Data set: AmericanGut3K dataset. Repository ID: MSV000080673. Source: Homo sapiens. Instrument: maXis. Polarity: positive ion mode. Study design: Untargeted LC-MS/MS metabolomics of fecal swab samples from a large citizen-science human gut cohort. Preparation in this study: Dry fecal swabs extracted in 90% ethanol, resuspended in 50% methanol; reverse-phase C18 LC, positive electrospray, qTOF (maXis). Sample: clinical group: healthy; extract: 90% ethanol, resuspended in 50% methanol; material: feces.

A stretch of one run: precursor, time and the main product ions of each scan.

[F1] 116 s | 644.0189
Vs [>50%] | 644.0131
M [4-15%] | 135.0004, 276.8707, 278.9160, 290.0391, 290.9843, 292.9348, 323.1376, 332.9682, 351.1035, 390.9117, 414.9171, 490.8465, 517.8017, 517.9920, 520.0089, 535.4447, 566.7617, 612.8871, 640.9952, 641.2203, 642.0223

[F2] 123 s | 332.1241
Vs [>50%] | 91.0538, 114.9656, 116.0682, 198.0778, 200.8907, 204.9291, 220.0034, 235.0730, 243.0693, 313.0252, 313.1402, 315.1010, 332.1233
S [15-50%] | 146.0543, 228.1520, 232.9370, 238.0689, 313.1806, 314.9924

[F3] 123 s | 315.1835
Vs [>50%] | 103.0385, 279.1421
S [15-50%] | 87.0453, 131.0728, 133.0844, 147.0654, 297.1523
M [4-15%] | 100.0473, 105.0712, 149.0515, 166.1132, 173.0728, 175.0982, 181.0387, 191.0918, 207.1220, 212.0960, 235.1254, 240.1481, 246.2881, 279.0960, 280.1301

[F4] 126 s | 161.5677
Vs [>50%] | 126.0443, 139.0515, 148.0549
S [15-50%] | 84.9647, 87.0415, 113.0352, 123.0406, 131.0009, 135.0506, 137.9870, 138.0499, 142.9871, 146.0181, 149.0593, 150.0436

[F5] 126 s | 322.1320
Vs [>50%] | 320.1380
M [4-15%] | 155.0634, 171.9609, 199.1621, 203.0939, 207.0548, 218.8916, 226.0628, 230.9277, 232.0948, 239.0990, 252.0743, 262.1318, 263.0724, 263.1389, 277.1004, 301.7938, 302.3733, 303.1403, 304.1513, 320.0276, 322.1320

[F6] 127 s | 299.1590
Vs [>50%] | 283.1747
S [15-50%] | 89.0596, 133.0854
M [4-15%] | 177.1117, 284.1793

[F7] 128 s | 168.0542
Vs [>50%] | 168.0542
S [15-50%] | 84.9593
M [4-15%] | 79.9501, 87.0462, 95.0463, 102.9657, 118.9061, 122.0422, 126.0441, 133.0830, 138.9945, 139.0508, 143.9958, 148.0541, 151.0981, 155.9810
W [<4%] | 89.0622, 125.9856

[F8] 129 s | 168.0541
Vs [>50%] | 168.0543
S [15-50%] | 84.9591, 148.0548
M [4-15%] | 85.9645, 113.0315, 126.9738, 127.9054, 139.0529, 143.9957, 144.9883, 145.0188, 146.0431, 149.0104, 150.0126, 150.0506, 151.0948, 159.0148

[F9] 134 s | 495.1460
Vs [>50%] | 495.1464
M [4-15%] | 132.9659, 145.0591, 183.1008, 193.1303, 238.1171, 245.0438, 253.1000, 267.0256, 288.9510, 347.9115, 375.1970, 402.0363, 415.1835, 420.9429, 428.1733, 466.7579, 477.2133, 487.0248, 489.4484, 493.2236, 493.4334

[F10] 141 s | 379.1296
Vs [>50%] | 377.1404, 379.1302
S [15-50%] | 251.0800, 319.1363
M [4-15%] | 130.9957, 231.0277, 234.0702, 238.9404, 245.1280, 251.1381, 253.8978, 259.0870, 265.0992, 273.0736, 277.0917, 318.8840, 321.1273, 331.2280, 335.1086, 362.0537, 377.0144, 377.0611

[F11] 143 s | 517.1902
Vs [>50%] | 437.2392
S [15-50%] | 161.0134, 438.2419, 439.2383
M [4-15%] | 146.9615, 191.0349, 240.0143, 245.9349, 293.1246, 326.1431, 359.9402, 382.1153, 415.0438, 417.1381, 440.0553, 442.1057, 452.3903, 471.0518, 474.9758, 475.0178, 514.1724, 515.2657

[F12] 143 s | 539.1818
Vs [>50%] | 79.0256, 95.0127, 124.9997, 127.0230, 134.9431, 167.9763, 172.0973, 229.0837, 241.0834, 285.1610, 324.9071, 353.9273, 419.2329, 420.2218, 427.2729, 439.2443, 440.2010, 447.9248, 460.1502, 519.2095, 522.1982, 531.0726
